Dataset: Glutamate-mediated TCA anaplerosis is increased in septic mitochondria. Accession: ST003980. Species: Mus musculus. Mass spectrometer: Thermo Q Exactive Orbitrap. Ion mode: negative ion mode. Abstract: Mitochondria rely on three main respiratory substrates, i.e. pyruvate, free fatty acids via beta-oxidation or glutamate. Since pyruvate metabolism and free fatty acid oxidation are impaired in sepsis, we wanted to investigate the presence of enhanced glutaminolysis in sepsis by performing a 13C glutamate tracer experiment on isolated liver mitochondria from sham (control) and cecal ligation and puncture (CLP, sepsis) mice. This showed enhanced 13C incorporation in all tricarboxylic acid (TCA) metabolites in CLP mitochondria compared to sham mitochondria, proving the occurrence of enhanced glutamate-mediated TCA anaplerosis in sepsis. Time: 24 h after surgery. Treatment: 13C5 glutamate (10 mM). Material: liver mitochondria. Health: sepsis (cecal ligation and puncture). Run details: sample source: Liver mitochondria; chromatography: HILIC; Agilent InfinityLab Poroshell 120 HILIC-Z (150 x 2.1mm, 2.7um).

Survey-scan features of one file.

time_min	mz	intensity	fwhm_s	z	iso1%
28.23	87.045	4.5e6	6	-	-
28.23	242.141	4.0e5	8	-	-
28.24	110.976	4.0e6	22	-	-
28.24	297.219	7.1e5	8	1	17
28.24	281.224	3.2e5	8	-	-
28.26	357.313	3.5e5	11	1	24
28.26	501.324	2.5e5	12	1	31
28.29	215.166	1.5e6	6	1	15
28.29	381.277	1.4e6	6	1	24
28.29	499.308	1.2e6	6	1	31
28.29	171.139	9.6e5	8	1	12
28.29	311.224	5.6e5	12	1	24
28.29	205.160	5.1e5	9	1	16
28.30	359.185	3.9e6	6	1	21
28.30	299.164	1.4e6	6	1	18
28.30	381.167	1.2e6	6	1	21
28.30	275.166	9.1e5	6	1	18
28.30	231.176	3.0e5	6	-	-
28.30	798.527	2.5e5	6	1	45
28.31	577.353	6.7e5	5	1	25
28.31	241.182	5.0e5	10	1	17
28.31	408.311	2.6e5	8	-	-
28.31	247.171	2.5e5	6	-	-
28.31	583.436	2.5e5	6	1	42
28.32	417.266	4.1e5	6	1	26
28.33	326.307	4.2e6	9	1	21
28.33	312.267	2.2e5	10	-	-
28.34	271.192	6.6e5	6	1	17
28.35	351.266	4.9e5	14	1	21
28.36	87.045	4.4e6	8	-	-
28.36	269.132	3.9e5	5	1	15
28.39	279.245	4.7e5	8	-	-
28.39	285.272	4.6e5	118	-	-
28.41	450.360	1.7e6	70	1	29
28.41	491.348	1.2e6	6	1	28
28.41	243.197	2.8e5	7	-	-
28.42	256.229	4.3e6	7	1	16
28.42	192.140	8.3e5	8	1	16
28.42	358.261	4.0e5	8	1	24
28.42	741.617	2.4e5	6	1	41
28.42	172.135	1.1e6	6	1	11
28.42	170.119	3.6e5	10	-	-
28.42	337.250	2.4e5	8	-	-
28.42	254.213	2.3e5	10	-	-
28.43	364.211	7.0e5	6	1	21
28.43	226.182	3.7e5	6	1	17
28.44	285.127	1.6e6	5	1	15
28.44	401.340	3.8e5	16	1	29
28.44	308.201	2.8e5	6	-	-
28.44	463.319	2.3e5	6	1	33
28.45	272.224	3.7e6	8	1	16
28.45	277.145	1.1e6	5	1	16
28.46	87.045	5.0e6	9	-	-
28.46	210.151	3.9e6	3	-	-
28.47	239.166	9.1e5	5	1	14
28.47	249.154	5.2e5	19	1	15
28.47	498.172	3.2e5	15	-	-
28.49	220.084	3.5e5	11	-	-
28.51	497.169	1.2e6	14	-	-
28.51	329.249	6.2e5	57	1	27
28.54	445.201	1.0e6	5	1	21
28.54	267.115	2.2e5	6	-	-
28.55	457.402	7.5e5	47	1	30
28.55	288.219	3.3e5	6	1	16
28.56	210.151	3.8e6	9	-	-
28.57	255.161	2.7e5	6	-	-
28.58	441.335	3.4e5	6	1	35
28.58	283.257	2.2e5	21	-	-
28.61	255.240	6.4e5	5	-	-
28.61	491.348	4.8e5	7	-	-
28.61	311.308	3.6e5	7	-	-
28.62	352.160	3.9e5	5	1	17
28.63	308.224	4.3e5	8	-	-
28.64	309.242	3.3e5	25	-	-
28.64	604.363	3.3e5	188	-	-
28.64	285.208	2.9e5	8	-	-
28.65	257.177	2.7e5	6	-	-
28.67	498.291	5.0e5	6	1	23
28.68	210.151	4.3e6	9	-	-
28.68	367.261	2.9e6	6	1	22
28.68	309.154	1.7e6	6	1	18
28.68	248.081	1.1e6	16	2	28
28.68	279.209	1.0e6	7	1	19
28.68	309.208	6.3e5	13	1	22
28.68	353.282	4.3e5	11	1	20
28.68	255.198	3.8e5	8	-	-
28.68	128.108	3.7e5	10	-	-
28.68	223.182	3.5e5	6	-	-
28.68	148.053	2.6e5	7	-	-
28.68	359.292	2.4e5	17	-	-
28.68	168.103	2.2e5	8	-	-
28.69	385.224	7.7e5	5	1	23
28.69	299.271	3.9e5	16	1	19
28.69	320.224	3.1e5	8	-	-
28.69	183.139	2.8e5	10	-	-
28.69	413.303	2.5e5	9	-	-
28.70	311.224	1.1e6	11	1	17
28.70	646.579	2.5e5	28	-	-
28.71	276.161	5.7e5	6	1	20
28.71	465.227	3.1e5	5	-	-
28.71	204.176	5.5e5	6	1	18
28.73	302.234	1.6e6	5	1	16
28.74	540.509	2.7e5	18	-	-
28.75	298.203	5.2e5	9	-	-
28.75	140.108	4.3e5	12	-	-
28.75	266.214	2.4e5	16	-	-
28.75	256.246	2.3e5	7	-	-
28.77	561.488	4.0e5	36	-	-
28.78	313.239	8.4e5	13	1	27
28.78	253.143	7.7e5	7	1	16
28.78	539.506	5.9e5	31	-	-
28.79	265.130	2.9e5	8	-	-
28.79	615.459	2.5e5	22	-	-
28.80	344.245	4.1e5	16	1	23
28.80	252.198	3.2e5	8	-	-
28.80	255.247	2.5e5	16	-	-
28.81	533.457	1.5e6	22	-	-
28.82	249.150	2.7e6	5	1	16
28.82	248.166	1.1e6	10	1	15
28.82	384.240	4.1e5	22	-	-
28.83	263.166	2.2e5	6	-	-
28.85	511.475	2.7e6	20	1	35
28.85	291.161	1.3e6	6	1	20
28.85	587.509	1.0e6	42	-	-
28.85	256.192	4.5e5	6	1	17
28.86	419.240	1.1e6	33	-	-
28.86	371.329	5.7e5	6	1	24
28.86	295.138	5.3e5	14	1	20
28.86	288.219	3.3e5	5	-	-
28.86	323.221	2.8e5	24	-	-
28.87	309.256	1.1e6	9	1	18
28.87	212.166	6.2e5	11	1	18
28.87	534.460	5.6e5	22	1	18
28.87	279.197	3.1e5	6	-	-
28.87	776.580	3.0e5	27	-	-
28.88	529.449	2.4e5	7	1	33
28.90	498.291	2.1e6	5	1	28
28.90	588.512	3.8e5	41	-	-
28.90	420.244	3.1e5	17	-	-
28.90	340.211	3.1e5	24	-	-
28.90	284.224	2.6e5	16	-	-
28.91	601.525	2.7e5	42	-	-
28.92	125.097	7.1e5	12	1	9
28.92	531.334	3.0e5	6	1	41
28.94	317.140	3.8e5	5	-	-
28.94	265.182	3.4e5	6	-	-
28.95	255.227	1.1e6	12	1	27
28.95	337.287	3.5e5	6	-	-
28.96	347.235	2.4e6	5	1	29
28.96	338.271	5.1e5	7	1	23
28.96	257.240	2.2e6	9	-	-
28.96	241.182	1.2e6	7	1	15
28.96	194.119	9.6e5	5	1	13
28.96	409.308	7.4e5	5	1	29
28.97	297.112	1.1e6	5	1	13
28.97	263.166	2.7e5	6	-	-
29.00	95.952	3.8e5	233	-	-
29.01	227.214	4.1e5	9	1	17
29.01	220.135	3.4e5	6	-	-
29.01	393.219	2.7e5	7	1	28
29.01	287.235	2.7e5	6	-	-
29.02	358.261	6.0e5	7	1	24
29.03	313.079	6.5e5	6	-	-
29.04	371.329	2.0e6	11	1	22
29.04	285.208	1.2e6	7	1	16
29.04	283.138	8.4e5	9	1	19
29.04	400.218	2.9e5	5	1	23
29.04	254.250	2.4e5	7	-	-
29.07	352.250	5.0e5	6	1	20
29.07	149.061	3.4e5	8	-	-
29.08	441.371	4.5e5	6	1	24
29.08	477.397	4.2e5	8	1	32
29.09	238.146	5.4e5	6	1	14
29.09	255.198	5.2e5	9	1	20
29.09	287.224	3.4e5	6	-	-
29.09	335.224	2.4e5	8	-	-
29.10	302.234	4.3e5	6	1	18
29.10	257.132	3.3e5	8	1	22
29.13	332.191	4.2e5	6	1	17
29.14	358.240	2.0e6	7	1	22
29.15	383.256	1.8e6	6	1	21
29.15	252.198	3.8e5	10	-	-
29.15	419.233	2.4e5	5	-	-
29.16	351.266	4.9e6	7	1	21
29.16	128.108	1.6e6	7	1	8
29.16	222.151	1.2e6	6	1	13
29.16	315.255	1.1e6	7	1	22
29.16	359.085	2.3e5	6	-	-
29.16	353.282	2.3e5	16	-	-
29.16	607.507	2.3e5	6	1	44
29.17	269.213	5.5e5	8	-	-
29.17	361.250	3.5e5	6	1	22
29.17	407.281	2.4e5	5	-	-
29.18	229.182	2.4e5	11	-	-
29.18	243.197	2.3e5	7	-	-
29.20	362.242	2.4e5	7	-	-
29.20	355.309	2.3e5	8	-	-
29.21	415.355	3.7e5	13	1	24
29.23	354.175	2.2e6	5	1	20
29.23	361.239	9.6e5	8	-	-
